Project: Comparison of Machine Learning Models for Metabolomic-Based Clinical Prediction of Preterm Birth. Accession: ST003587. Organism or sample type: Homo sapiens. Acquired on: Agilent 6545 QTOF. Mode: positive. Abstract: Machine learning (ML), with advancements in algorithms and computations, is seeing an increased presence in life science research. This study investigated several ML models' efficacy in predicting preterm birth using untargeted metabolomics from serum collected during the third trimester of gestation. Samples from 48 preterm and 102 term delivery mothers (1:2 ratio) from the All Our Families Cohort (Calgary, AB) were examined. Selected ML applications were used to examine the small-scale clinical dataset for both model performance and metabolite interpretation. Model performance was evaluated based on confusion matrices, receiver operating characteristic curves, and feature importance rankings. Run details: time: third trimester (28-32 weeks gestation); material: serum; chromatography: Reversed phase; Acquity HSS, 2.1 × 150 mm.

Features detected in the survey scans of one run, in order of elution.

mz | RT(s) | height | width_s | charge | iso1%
483.256 | 230 | 4.2e3 | 13 | - | -
295.129 | 230 | 1.2e3 | 4 | - | -
197.128 | 230 | 1.2e3 | 3 | - | -
283.114 | 230 | 7.9e2 | 20 | - | -
229.104 | 230 | 3.7e3 | 3 | 1 | 10
102.091 | 230 | 1.7e3 | 4 | - | -
248.128 | 230 | 8.7e2 | 4 | - | -
160.169 | 230 | 6.2e2 | 3 | - | -
246.169 | 231 | 2.8e3 | 3 | - | -
243.083 | 231 | 2.1e3 | 6 | - | -
245.134 | 231 | 7.5e2 | 4 | - | -
188.070 | 231 | 3.4e3 | 3 | 1 | 16
290.158 | 231 | 1.3e3 | 4 | - | -
146.059 | 231 | 7.2e2 | 4 | - | -
505.300 | 231 | 2.1e3 | 13 | - | -
294.132 | 232 | 1.5e3 | 6 | - | -
225.073 | 232 | 2.6e3 | 16 | - | -
307.128 | 232 | 2.2e3 | 7 | - | -
153.090 | 232 | 8.9e2 | 5 | - | -
233.094 | 232 | 7.5e2 | 9 | - | -
215.088 | 233 | 2.0e3 | 3 | - | -
285.129 | 233 | 1.4e3 | 9 | - | -
484.262 | 233 | 1.1e3 | 12 | - | -
195.098 | 233 | 3.2e3 | 3 | - | -
185.115 | 233 | 1.2e3 | 4 | - | -
524.282 | 233 | 1.1e3 | 3 | 1 | 30
138.091 | 233 | 6.8e2 | 4 | - | -
168.018 | 233 | 6.2e2 | 4 | - | -
195.062 | 233 | 2.4e3 | 7 | - | -
253.154 | 234 | 4.2e3 | 3 | 1 | 16
193.046 | 234 | 2.7e3 | 5 | - | -
196.094 | 234 | 1.9e3 | 4 | - | -
257.135 | 234 | 6.8e2 | 5 | - | -
171.065 | 234 | 9.3e2 | 5 | - | -
310.127 | 234 | 6.8e2 | 6 | - | -
191.043 | 234 | 6.6e2 | 2 | - | -
308.109 | 234 | 6.0e2 | 4 | - | -
529.292 | 235 | 2.0e3 | 15 | 1 | 21
233.125 | 235 | 2.0e3 | 4 | - | -
330.177 | 235 | 1.5e3 | 4 | - | -
199.057 | 235 | 2.4e3 | 3 | - | -
243.119 | 235 | 1.7e3 | 11 | - | -
359.166 | 235 | 1.5e3 | 5 | - | -
240.159 | 235 | 8.3e2 | 3 | - | -
144.101 | 236 | 4.5e3 | 4 | - | -
404.214 | 236 | 3.8e3 | 7 | - | -
125.107 | 236 | 2.0e3 | 4 | - | -
208.094 | 236 | 1.4e3 | 4 | - | -
88.039 | 236 | 1.3e3 | 4 | - | -
179.127 | 236 | 1.3e3 | 3 | - | -
169.047 | 236 | 8.7e2 | 3 | - | -
521.294 | 236 | 9.9e2 | 10 | 1 | 35
129.054 | 236 | 6.6e2 | 4 | - | -
289.124 | 236 | 3.1e3 | 4 | 1 | 12
191.029 | 236 | 3.0e3 | 3 | - | -
122.096 | 236 | 2.9e3 | 6 | - | -
125.059 | 236 | 2.5e3 | 3 | - | -
101.059 | 236 | 1.1e3 | 3 | - | -
490.250 | 236 | 9.6e2 | 5 | - | -
185.012 | 236 | 8.5e2 | 4 | - | -
113.523 | 236 | 8.5e2 | 3 | - | -
478.250 | 237 | 1.9e3 | 7 | 1 | 24
147.041 | 237 | 1.2e3 | 3 | - | -
225.160 | 237 | 1.1e3 | 4 | - | -
194.117 | 237 | 1.0e3 | 4 | - | -
289.151 | 237 | 9.0e2 | 21 | - | -
344.226 | 237 | 8.8e2 | 3 | - | -
413.214 | 237 | 6.0e2 | 3 | - | -
182.114 | 237 | 4.5e3 | 3 | 1 | 9
303.131 | 237 | 1.3e3 | 3 | - | -
176.068 | 237 | 1.3e3 | 3 | - | -
255.169 | 237 | 1.0e3 | 3 | - | -
170.081 | 238 | 1.2e3 | 4 | - | -
124.075 | 238 | 7.8e2 | 5 | - | -
101.021 | 238 | 7.2e2 | 3 | - | -
405.216 | 238 | 7.1e2 | 8 | - | -
192.063 | 238 | 3.7e3 | 4 | - | -
263.073 | 238 | 1.2e3 | 3 | - | -
211.057 | 238 | 1.2e3 | 5 | - | -
345.177 | 238 | 8.4e2 | 4 | - | -
163.038 | 238 | 9.8e2 | 4 | - | -
208.133 | 238 | 7.8e2 | 3 | - | -
291.167 | 239 | 4.1e3 | 3 | 1 | 14
499.250 | 239 | 1.2e3 | 4 | 1 | 31
257.098 | 239 | 1.1e3 | 10 | - | -
183.101 | 239 | 2.0e3 | 7 | - | -
631.329 | 239 | 6.1e2 | 15 | - | -
764.429 | 239 | 2.5e3 | 6 | - | -
654.346 | 239 | 2.3e3 | 8 | - | -
183.062 | 239 | 1.8e3 | 3 | - | -
548.292 | 239 | 6.5e2 | 9 | - | -
427.229 | 240 | 6.6e2 | 7 | - | -
559.308 | 240 | 2.5e3 | 17 | 1 | 34
388.219 | 240 | 2.2e3 | 3 | 1 | 22
189.013 | 240 | 2.1e3 | 4 | - | -
137.534 | 240 | 7.2e2 | 2 | - | -
686.371 | 240 | 6.0e2 | 21 | 1 | 52
158.048 | 240 | 8.5e2 | 3 | - | -
360.193 | 240 | 6.2e2 | 3 | - | -
444.245 | 240 | 6.1e2 | 24 | - | -
